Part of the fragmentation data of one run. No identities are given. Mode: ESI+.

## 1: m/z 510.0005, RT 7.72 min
339.2222 999
428.7292 952
85.0980 896
241.1066 896
339.9056 896
201.2039 765
484.1928 737
453.9452 710
117.1001 691
215.1246 663
507.3232 635
450.2248 616
293.9312 597
330.8712 588
443.2964 588
357.2166 542
415.3368 504
440.3048 495
435.7654 448
351.8569 401
266.7052 271
370.2348 215
507.4867 215
283.2509 159
283.2733 131

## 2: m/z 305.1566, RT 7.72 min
305.1589 999
194.9125 158
301.1696 126
279.9586 88
303.1436 79
280.0103 26

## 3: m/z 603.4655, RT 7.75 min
601.4317 999
339.2191 693
357.2326 634
603.4650 396
321.2127 324
340.2226 173
595.1294 130
280.1526 106
321.8843 91
558.7356 91
341.2541 84
569.3341 83
339.1674 80
156.9420 77
584.5422 70
601.3338 69
341.2289 67
278.2174 65
352.9071 62
539.2849 61
358.2285 60
300.8837 58
365.2593 58
601.4933 57
207.1229 54
359.2681 54
537.1288 52
571.3793 50
596.9230 48
601.5430 48
601.2805 46
283.2227 45
323.2295 45
322.2153 44
514.7608 44
328.1962 34

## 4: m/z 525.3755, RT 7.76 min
525.3747 999
523.3589 212
211.0920 43
450.8394 18
462.8032 17
265.8992 16
269.1644 15
430.8338 14
489.1187 12
413.8496 11
229.1436 11
267.1182 11
313.2528 10
522.9514 9
267.1637 7

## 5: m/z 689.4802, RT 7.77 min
689.4785 999
591.5331 92
525.3016 59
167.0597 57
289.0991 57
529.7135 51
338.1960 44
269.2457 42
498.8178 42
364.8994 39
686.4893 37
556.7899 37
687.4250 36
277.1468 35
659.7302 35
419.2287 31
263.1823 31
614.7189 27
405.2134 24
190.1923 24
674.1155 20
625.4080 19
673.0816 19
687.4804 19
312.7164 19
628.7032 18
311.0130 12
509.4735 10
312.8152 9

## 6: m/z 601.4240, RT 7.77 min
601.4269 999
398.8396 33
598.8924 27
357.2327 25
311.2888 23
291.1341 23
404.3091 21
553.1019 20
598.7310 18
545.3344 18
394.2099 17
557.1003 17
305.1810 16
559.2888 16
322.2058 16
519.2964 16
467.7972 16
375.2339 15
199.0247 14
573.4307 14
599.4127 13
463.0761 12
597.5072 12
344.3965 8
261.8252 7
339.2306 7
537.9915 5
433.8536 5
515.2472 5

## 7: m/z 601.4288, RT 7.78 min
601.4276 999
339.2239 26
599.2220 25
407.1941 22
334.8673 21
408.8394 19
308.2729 18
318.9759 18
434.7955 17
515.0961 17
371.2671 16
535.1766 14
592.9628 14
580.7914 14
541.2145 12
597.5189 12
269.2401 11
275.1633 11
528.7481 11
490.8275 10
546.7692 10
523.7754 8
599.7491 7
595.9446 6

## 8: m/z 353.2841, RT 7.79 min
308.9153 999
351.1726 813
274.1703 759
331.2933 759
350.3202 705
113.0799 643
351.2412 550
284.2327 488
300.8847 387
313.3370 380
291.2397 372
313.2887 341
201.9262 310
346.2431 263
335.0706 147

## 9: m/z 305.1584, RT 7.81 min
305.1576 999
263.0814 194
286.9327 179
167.1667 162
190.0849 159
227.0586 92
235.8898 52

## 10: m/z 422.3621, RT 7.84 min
422.3664 999
231.1598 256
117.0934 221
222.0189 208
312.8544 204
222.9090 195
244.8895 159
408.8135 153
381.0304 150
262.9105 146
420.3142 131
332.8271 129
394.2889 118
246.9668 116
381.9910 110
353.2498 90
356.8759 86
345.2321 45
110.0456 41
282.0506 39
405.8772 39

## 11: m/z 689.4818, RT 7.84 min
689.4761 999
537.8971 64
313.2682 59
687.4536 50
431.2290 44
420.8187 42
438.7549 41
311.3001 39
421.3188 39
572.3593 35
550.7497 29
603.2291 24
515.9922 13
579.0794 11
405.2100 9

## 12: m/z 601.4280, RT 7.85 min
601.4282 999
139.0752 37
327.2277 35
527.3463 34
578.2432 33
439.2817 32
481.1531 31
597.9694 28
585.6102 27
437.5121 26
587.0992 24
488.7648 24
318.1639 23
398.8307 22
536.7798 22
443.2480 22
594.6351 21
264.8793 20
518.8018 20
301.8764 20
338.8645 20
597.6959 19
566.7678 16
453.7904 15
598.7725 14
552.7667 13
592.2853 11
382.0522 9
599.8839 8
364.2214 7
422.2414 7
599.2863 6

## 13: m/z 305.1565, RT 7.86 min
305.1607 999
303.1455 209
260.8823 130
193.1152 98
263.8911 95
259.0612 86
264.9191 78
181.0537 76

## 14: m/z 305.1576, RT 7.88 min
303.2207 999

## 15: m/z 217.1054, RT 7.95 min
213.8745 999
157.9053 906
200.9225 720

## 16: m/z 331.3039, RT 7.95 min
331.3023 999
313.3085 310
77.0046 245
296.8720 240
135.0848 234
314.2970 232
89.0412 221
96.0137 194
162.9027 194
119.0490 191
131.8824 48

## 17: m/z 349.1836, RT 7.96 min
349.1806 999
280.9159 377
220.1769 356
159.0186 319
248.8211 315
320.2952 315
347.2665 311
332.3829 303
330.8653 188
320.1259 74

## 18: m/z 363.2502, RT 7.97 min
363.2527 999
226.9522 400
251.1363 246
300.8959 134
278.8952 126
353.9011 79

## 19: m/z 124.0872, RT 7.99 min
124.0869 999
124.0335 127
123.0895 105
123.9639 52

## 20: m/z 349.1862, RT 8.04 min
349.1848 999
347.1923 182
236.8819 107
320.8980 91
310.8799 71
331.2993 64

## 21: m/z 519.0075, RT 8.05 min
507.4947 999
87.0421 392
265.1425 359
421.3386 344
510.0135 326
229.9136 285
405.8030 285
501.8053 237
517.2883 237
517.3579 233
498.9166 226
380.1483 185
247.9328 170
473.2953 130
511.7482 70
516.7360 70
181.1593 67
371.0321 67

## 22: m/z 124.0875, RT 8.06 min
124.0868 999
107.0635 45

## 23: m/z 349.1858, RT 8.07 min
349.1809 999
224.8911 188
212.1059 140
131.0903 136
181.0818 130
295.2498 124
161.0962 93
249.1611 88
254.8707 79
325.8799 74
331.2957 61
151.0951 35
148.9815 31
104.0187 29
163.1792 29
238.9799 29

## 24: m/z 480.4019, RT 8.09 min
480.4042 999
460.8101 138
400.8171 117
298.8928 112
442.9568 100
432.8144 93
405.7847 80
461.7933 80
434.8575 75
310.0562 72
365.2795 72
405.3582 66
478.3952 65
255.1488 42
461.7641 42
182.9947 23
157.0432 22

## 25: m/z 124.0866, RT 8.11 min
124.0871 999
105.9531 30

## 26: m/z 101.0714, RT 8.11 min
101.0716 999
100.0758 118
101.1040 107
101.1306 42

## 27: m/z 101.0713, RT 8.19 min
101.0703 999
90.5279 135

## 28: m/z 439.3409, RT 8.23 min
439.3460 999
209.1229 228
437.2422 218
400.8302 213
402.8434 206
252.9114 164
437.3690 112
401.8052 107
171.0897 47
411.6742 47

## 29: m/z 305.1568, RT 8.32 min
305.1572 999
262.8974 107
112.0793 88
251.1529 80
303.2436 54
263.8838 46
285.2805 39
102.1423 14
109.1001 14

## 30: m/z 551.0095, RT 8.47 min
537.0007 999
537.4979 286
529.4891 272
262.8952 259
221.1382 239
95.0113 226
481.9898 187
538.0053 184
231.2095 179
233.1023 176
133.9705 157
459.3445 151
483.7620 151
484.8029 146
536.7937 143
434.8872 129
548.3922 124
383.8030 118
505.9684 116
506.8078 74
541.8094 55
226.2700 52
388.4160 50
464.2643 50

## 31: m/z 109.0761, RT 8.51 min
109.0736 999
99.5164 255
99.7906 126
97.5128 99
74.9285 69

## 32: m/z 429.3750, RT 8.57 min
429.3792 999
165.0713 255
363.8440 255
427.2771 243
285.9355 214
226.9532 206
276.9669 206
208.7560 200
342.8484 171
179.1423 165
135.1179 148
386.8643 145
225.7887 52

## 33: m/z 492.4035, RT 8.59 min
270.2375 999
349.2445 809
271.2480 785
400.8479 706
330.8904 666
398.8367 555
465.7778 547
490.3351 531
222.9074 452
419.7960 436
360.8528 428
379.8705 420
356.8881 412
338.8774 404
438.8487 381
383.1290 373
186.1310 365
439.8193 333
471.3085 293
307.0474 230

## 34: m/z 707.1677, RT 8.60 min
707.1700 999
705.4643 49
573.4971 35
459.0052 33
502.7675 33
311.2988 30
221.1288 28
686.7256 28
283.0402 27
585.7096 26
705.5726 25
385.2089 24
414.3291 24
432.0808 24
437.2414 23
558.7588 22
373.0941 21
429.1022 21
372.0981 21
704.1528 21
374.2961 20
468.6948 20
574.7151 20
692.6494 20
659.7316 19
688.5165 19
553.4624 17
449.1154 16
471.1347 16
374.0980 16
520.8070 16
346.8329 15

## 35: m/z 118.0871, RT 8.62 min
118.0853 999
96.0418 143

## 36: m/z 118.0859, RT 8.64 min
118.0849 999
80.9874 56

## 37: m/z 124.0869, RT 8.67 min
124.0856 999
83.0893 20

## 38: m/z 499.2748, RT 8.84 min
499.2765 999
302.8804 175
284.8071 152
390.8404 150
190.8997 147
302.8359 141
497.2813 133
362.2811 126
286.8157 124
283.8712 105
420.8250 98
219.0411 89
388.8742 89
434.9824 89
436.8540 86
184.8878 84
362.8835 80
478.0742 77
463.7732 40
326.8199 35
286.2294 31
496.9653 31
284.8461 24

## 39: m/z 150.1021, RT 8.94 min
150.1020 999
109.0780 228
118.9627 143

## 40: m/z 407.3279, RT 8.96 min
407.3256 999
90.9847 283
243.1371 230
183.1267 227
378.8413 227
405.3209 221
362.8303 184
392.3423 178
263.1428 165
300.8796 146
337.1224 135
344.8215 135
80.9473 122
241.9924 108
390.9876 89
367.7740 51

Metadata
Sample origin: Homo sapiens
MS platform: maXis
Method: C18 reverse phase, ESI positive, maXis
Clinical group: healthy
Material: facial skin swab
Extract: ethanol-water 1:1
Study: Shiseido skin samples
